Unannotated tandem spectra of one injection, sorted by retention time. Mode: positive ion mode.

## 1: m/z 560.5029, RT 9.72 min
m/z (Th),Relative
141.125,6
173.129,5
181.074,6
218.915,6
226.952,7
255.132,6
276.030,5
320.135,7
457.294,7
508.318,6
515.314,10
536.358,8
557.500,6
560.510,100

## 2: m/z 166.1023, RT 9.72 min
m/z (Th),Relative
107.062,5
123.090,5
124.086,100
125.071,9
148.088,5

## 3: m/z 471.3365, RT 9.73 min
m/z (Th),Relative
101.069,85
123.081,70
174.989,72
219.158,68
235.962,60
259.011,68
295.895,65
300.951,72
335.171,58
337.093,87
367.193,62
401.176,100
469.240,62
469.354,75

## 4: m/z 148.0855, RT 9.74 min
m/z (Th),Relative
91.060,6
119.057,4
123.963,100
124.966,8
133.958,5
148.086,19

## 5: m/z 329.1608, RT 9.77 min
m/z (Th),Relative
90.978,7
105.010,7
121.099,6
139.036,9
160.000,8
163.072,7
169.032,11
180.015,6
207.130,11
209.130,9
240.268,8
255.117,9
313.225,6
329.156,100

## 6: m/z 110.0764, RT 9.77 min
m/z (Th),Relative
86.939,77
88.006,100
106.015,90

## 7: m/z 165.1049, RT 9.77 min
m/z (Th),Relative
83.062,8
124.086,100
125.074,9
148.087,10
149.071,4

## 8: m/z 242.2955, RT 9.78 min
m/z (Th),Relative
99.115,62
185.115,62
195.972,100
201.116,56
214.108,69

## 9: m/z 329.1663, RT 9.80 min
m/z (Th),Relative
91.977,38
121.069,75
121.103,38
123.080,43
124.089,59
149.060,57
162.092,46
181.083,100
183.141,44
195.971,68
255.143,57
276.243,43
283.158,64
327.239,51

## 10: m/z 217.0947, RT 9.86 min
m/z (Th),Relative
80.948,92
82.947,18
90.975,100
116.107,26
117.057,26
141.163,22
160.084,17
175.952,18
176.121,19

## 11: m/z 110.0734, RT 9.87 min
m/z (Th),Relative
82.937,5
88.008,8
97.011,8
110.072,100

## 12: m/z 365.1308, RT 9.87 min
m/z (Th),Relative
90.976,19
114.062,10
158.911,8
158.965,33
162.996,11
169.055,12
184.895,8
191.022,8
207.099,8
226.950,41
227.049,8
321.184,8
363.215,11
365.136,100

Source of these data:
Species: Homo sapiens
Acquired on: impact
Method: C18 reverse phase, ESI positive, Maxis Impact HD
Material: feces
Clinical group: healthy
Time: day 0
Extract: ethanol-water (9:1)
Title: Malawi Legume Study
